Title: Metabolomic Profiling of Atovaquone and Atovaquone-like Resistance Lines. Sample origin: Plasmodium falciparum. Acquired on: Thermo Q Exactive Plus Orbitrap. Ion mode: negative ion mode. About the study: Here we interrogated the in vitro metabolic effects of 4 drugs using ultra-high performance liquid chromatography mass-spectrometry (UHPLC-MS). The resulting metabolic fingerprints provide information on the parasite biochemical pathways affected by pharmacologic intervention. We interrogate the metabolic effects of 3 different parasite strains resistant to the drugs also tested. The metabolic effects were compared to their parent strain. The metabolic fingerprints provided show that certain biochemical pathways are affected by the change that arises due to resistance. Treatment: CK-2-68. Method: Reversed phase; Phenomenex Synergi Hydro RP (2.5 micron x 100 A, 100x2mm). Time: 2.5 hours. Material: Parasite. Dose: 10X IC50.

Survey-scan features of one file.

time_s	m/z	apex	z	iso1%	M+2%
333	305.023	2.1e5	-	-	-
333	203.973	1.8e5	-	-	-
333	381.009	1.3e5	1	13	-
333	245.034	1.2e5	1	10	-
333	198.932	1.2e5	-	-	-
333	183.005	9.2e4	-	-	-
337	129.092	1.1e5	1	8	-
337	312.081	1.7e5	1	10	-
337	251.071	1.6e5	1	11	-
341	505.161	2.6e5	1	21	-
345	294.071	1.3e5	1	11	-
347	280.020	1.8e5	-	-	-
348	323.015	3.8e5	1	11	-
349	211.010	4.7e5	-	-	-
350	438.236	1.0e5	1	24	-
351	428.073	1.2e5	1	19	-
353	328.078	2.6e5	1	16	-
353	397.047	9.9e4	-	-	-
353	260.059	6.9e5	-	-	-
353	322.061	5.6e5	1	16	-
353	262.048	1.6e5	-	-	-
353	191.073	1.6e5	-	-	-
353	295.141	1.5e5	1	15	-
353	232.059	1.5e5	-	-	-
353	284.030	1.3e5	-	-	-
353	404.064	1.3e5	-	-	-
353	303.990	1.2e5	-	-	-
353	165.069	9.9e4	1	16	-
354	256.119	1.2e5	1	14	-
355	329.151	3.6e5	1	20	-
355	427.119	1.2e5	1	19	-
355	147.045	4.0e5	1	10	-
355	652.179	4.0e5	1	21	5
355	247.078	2.8e5	1	7	-
355	166.076	1.4e5	-	-	-
355	337.026	1.3e5	-	-	-
356	222.030	1.9e5	1	9	30
356	674.161	1.1e5	1	31	-
356	164.092	1.0e5	-	-	-
357	272.054	4.6e5	1	8	-
